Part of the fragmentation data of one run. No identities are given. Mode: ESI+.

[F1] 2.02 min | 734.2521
m/z	Abund
608.3235	17
616.1776	100
674.2307	19
734.2504	7

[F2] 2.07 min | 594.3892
m/z	Abund
184.0736	12
589.3282	100

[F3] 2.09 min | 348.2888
m/z	Abund
195.0349	5
225.1606	5
243.1739	12
285.2245	18
285.2906	100
348.2938	11

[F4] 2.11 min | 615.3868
m/z	Abund
195.0361	21
508.3766	100
556.1700	7
615.3812	8

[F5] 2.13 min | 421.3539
m/z	Abund
217.0182	100
239.1518	5
411.0511	17
411.1841	11

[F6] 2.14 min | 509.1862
m/z	Abund
223.0520	5
239.1502	9
421.3537	10
438.3789	15
443.3349	100
453.1214	7
509.1857	36

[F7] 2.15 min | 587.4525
m/z	Abund
263.1281	16
397.2010	11
411.1816	5
531.2744	100
548.3000	8
548.3696	12

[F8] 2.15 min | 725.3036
m/z	Abund
195.0364	100
531.2733	14
725.3035	60

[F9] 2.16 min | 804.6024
m/z	Abund
177.1118	2
195.0361	30
531.2725	3
591.3576	10
725.3015	43
804.6035	100

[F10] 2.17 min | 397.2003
m/z	Abund
119.0862	22
135.0794	7
177.1124	5
195.1225	100
263.1294	19
295.1953	6
296.1995	19
313.2067	13
314.2094	28
377.3279	80
394.3533	41
397.2022	57

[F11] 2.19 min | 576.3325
m/z	Abund
119.0862	4
263.1303	6
397.1989	7
509.1860	6
511.3603	5
531.2784	32
553.2573	100
569.2328	85
569.3459	5
569.4161	8
576.3335	47

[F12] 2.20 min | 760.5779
m/z	Abund
547.3344	12
559.1689	14
618.1837	82
618.3451	3
760.5795	100

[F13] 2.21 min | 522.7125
m/z	Abund
104.1095	9
184.0733	100
504.3447	22

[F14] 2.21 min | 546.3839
m/z	Abund
146.9825	22
184.0743	28
341.3063	35
487.2809	100
524.3732	8

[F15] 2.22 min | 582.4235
m/z	Abund
184.0737	41
341.3058	6
487.2785	12
503.2562	10
524.3718	100
546.3530	24
562.3277	43
582.4257	10

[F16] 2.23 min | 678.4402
m/z	Abund
184.0730	11
589.3279	99
617.1779	15
618.1827	100

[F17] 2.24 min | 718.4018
m/z	Abund
184.0735	23
503.3066	15
524.3705	70
617.1807	5
618.1848	6
716.5521	100
718.4023	16

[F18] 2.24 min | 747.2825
m/z	Abund
184.0739	22
503.3026	6
524.3702	100
553.2573	37
617.1851	4
716.5533	49
718.4059	19
718.4620	7
718.5598	31
747.2858	7

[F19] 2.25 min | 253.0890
m/z	Abund
59.0643	47
116.9689	37
195.0365	100
253.0908	7

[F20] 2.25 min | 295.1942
m/z	Abund
195.0359	100
237.0825	18
253.0912	8
295.1949	65

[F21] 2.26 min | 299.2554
m/z	Abund
59.0621	7
130.9363	7
186.9999	9
195.0356	100
217.0188	15
237.0842	39
238.9981	15
253.0875	13
295.1966	61
299.2582	22

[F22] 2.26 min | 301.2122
m/z	Abund
116.0571	1
130.1613	4
172.1138	4
180.9753	1
187.0046	7
195.0365	26
217.0208	3
237.0805	7
237.1015	1
239.0011	8
241.1116	2
253.0891	4
263.2259	1
294.9843	1
295.1961	23
299.1815	4
299.2329	1
299.2530	13
299.2694	3
301.2120	100

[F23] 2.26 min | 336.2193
m/z	Abund
237.0829	4
295.1950	72
301.2121	42
313.1750	6
313.2054	100
331.2138	16
336.2195	6

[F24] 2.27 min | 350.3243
m/z	Abund
89.0607	17
151.0968	100
295.1956	13
301.2123	10
313.2056	56
331.2175	9
333.3005	18
350.3289	11

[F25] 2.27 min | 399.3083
m/z	Abund
245.2279	7
263.2375	10
295.1930	13
313.2066	51
327.2257	4
331.2141	9
333.2967	11
337.2722	7
350.3306	5
355.2277	4
355.2807	100
399.3116	54

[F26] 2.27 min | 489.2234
m/z	Abund
146.8748	4
148.8884	6
232.9829	17
245.2257	4
250.9939	14
263.2365	7
269.0029	8
294.9929	4
295.1957	7
313.2054	35
327.2242	4
331.2151	5
333.2493	3
333.3011	7
337.2750	3
343.1271	3
350.3277	6
355.2260	3
355.2810	65
381.3148	7
387.1212	4
399.2420	4
399.2576	4
399.3100	58
489.2207	100

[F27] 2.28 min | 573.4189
m/z	Abund
146.8744	6
195.0346	8
232.9844	10
250.9936	24
263.2365	5
269.0035	35
287.0135	7
294.9991	5
295.1922	5
313.2053	26
331.2132	7
333.3015	5
350.3270	4
355.2198	5
355.2850	45
399.3079	39
453.1819	7
489.2281	100
489.3516	7
507.2314	8
549.2911	5
573.4153	65

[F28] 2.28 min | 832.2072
m/z	Abund
459.2798	21
521.1390	4
573.4189	4
594.1642	6
614.1834	9
638.1584	13
656.1702	15
672.4219	6
672.5256	100

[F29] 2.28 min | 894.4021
m/z	Abund
459.2787	5
521.1389	8
594.1722	10
626.1619	4
638.1580	34
656.1690	62
672.5262	34
832.1871	99
894.4010	100

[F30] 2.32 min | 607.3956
m/z	Abund
283.1757	5
341.3060	100
428.3733	30
482.3235	34
482.4088	11

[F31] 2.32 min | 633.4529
m/z	Abund
341.3067	10
428.3701	3
482.3250	3
482.3571	1
482.4086	2
498.1526	5
509.3256	1
547.3508	1
548.3580	1
555.1505	2
556.1604	1
557.1615	2
560.1447	1
565.3448	1
571.1752	4
571.1965	1
575.3873	1
589.4333	2
607.3639	24
607.4058	7
607.4460	2
615.1721	2
616.1757	24
631.4459	2
633.4546	100

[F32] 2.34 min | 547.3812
m/z	Abund
104.1078	8
146.9818	4
342.3096	7
487.2804	14
488.2840	100
509.3706	4
527.3808	42

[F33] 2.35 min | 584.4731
m/z	Abund
89.0608	3
133.0860	4
177.1120	4
184.0733	6
221.1380	2
327.2001	2
371.2281	35
488.2844	2
508.3662	2
525.3742	6
526.3773	37
547.3548	3
550.3856	12
567.4465	5
584.4732	100

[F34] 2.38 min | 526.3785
m/z	Abund
104.1087	6
105.1117	3
184.0744	36
185.0771	11
186.0784	8
341.3068	2
343.3122	2
506.3607	3
508.3669	18
524.3707	2
524.7185	2
526.3763	100

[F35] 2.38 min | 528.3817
m/z	Abund
184.0738	49
185.0775	23
186.0786	18
343.3124	4
508.3650	26
526.3766	100
528.3819	36

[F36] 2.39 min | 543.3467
m/z	Abund
104.1085	23
162.9468	5
184.0734	14
185.0775	5
186.0788	5
240.1003	5
341.3053	16
447.2159	5
459.2198	9
477.2276	8
503.2422	6
506.2917	10
506.3607	50
508.3696	21
510.3740	6
526.3770	100
528.3834	72
543.3428	70

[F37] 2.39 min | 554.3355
m/z	Abund
341.3088	7
477.2365	7
506.2902	9
506.3576	28
513.8079	6
526.3834	7
528.3821	7
543.3441	100

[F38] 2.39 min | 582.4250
m/z	Abund
184.0742	11
506.3604	8
524.3711	100
543.3447	8
582.4247	10

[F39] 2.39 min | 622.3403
m/z	Abund
104.1088	4
184.0745	23
506.2919	7
506.3598	14
524.3723	81
543.3416	4
562.3173	7
622.3384	100

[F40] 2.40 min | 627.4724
m/z	Abund
104.1089	11
447.2216	1
477.2306	1
503.2448	1
506.2908	2
524.3693	4
543.3423	2
562.3179	2
622.3401	17
622.4014	1
625.4877	1
627.4702	100

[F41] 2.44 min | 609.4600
m/z	Abund
86.0981	7
184.0729	5
327.2029	29
523.4221	6
538.3891	7
540.4481	84
551.3902	15
609.4613	100

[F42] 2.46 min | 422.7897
m/z	Abund
184.0735	8
321.2111	86
322.2136	14
323.2267	5
339.2217	100
340.2246	15
341.2361	5
353.2352	4
381.2329	7
387.3094	6

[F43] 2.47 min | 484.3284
m/z	Abund
184.0732	2
312.3180	3
313.2736	2
321.2101	16
322.2127	7
323.2278	2
339.2230	22
340.2244	7
341.2381	3
341.3061	15
342.3101	11
343.3106	50
423.2779	5
466.3230	23
477.2334	3
484.3310	100

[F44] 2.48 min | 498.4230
m/z	Abund
89.0600	2
133.0859	2
177.1111	3
178.1145	3
184.0735	3
283.1771	17
284.1796	28
285.1805	33
312.3174	2
321.2041	2
339.2213	4
341.3069	6
342.3111	5
343.3145	27
390.9811	3
466.3228	9
481.4031	15
484.3295	46
498.4264	100

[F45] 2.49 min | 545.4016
m/z	Abund
184.0732	4
341.3065	3
427.2812	4
471.3069	31
486.2733	3
530.2160	4
530.3805	67
545.4035	100

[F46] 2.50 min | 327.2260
m/z	Abund
321.2104	75
327.2277	100

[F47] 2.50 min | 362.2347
m/z	Abund
321.2114	97
327.0786	5
327.2274	57
327.3144	5
339.2218	100

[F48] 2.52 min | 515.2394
m/z	Abund
148.8884	3
232.9813	14
250.9929	13
269.0034	9
283.1768	6
321.2060	5
341.3051	13
443.2590	13
461.2636	56
479.3900	6
482.3183	10
496.3353	7
496.4184	33
501.3766	79
504.3062	75
515.2379	100

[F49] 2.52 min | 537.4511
m/z	Abund
59.0642	4
250.9923	12
269.0036	28
283.1793	4
287.0158	5
321.2035	6
341.3050	7
443.2511	6
461.2593	29
479.3899	6
482.3291	6
496.3422	8
496.4197	21
501.3769	50
504.3019	46
504.3344	6
515.2393	100
515.2895	4
537.4508	14

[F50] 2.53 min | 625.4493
m/z	Abund
184.0732	33
532.3779	12
550.3868	100
625.4445	6

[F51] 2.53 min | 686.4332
m/z	Abund
184.0737	14
532.3747	14
550.3851	100
625.3171	12
625.4511	13
686.4345	12

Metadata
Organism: Mus musculus
Study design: Agouti mouse dams were fed control, Mediterranean or western diets before and during pregnancy and lactation. Plasma lipidomics of offspring at about 10 months of age tests whether prenatal diet changes lipid composition and metabolic risk.
Sample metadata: material: plasma; treatment: western diet (maternal); method: QTOF positive mode; time: 10.3 months of age
Title: Metabolomics Workbench ST000779 - GNPS - Lipidomics pilot project for mice exposure to bisphenol A and high fat diets
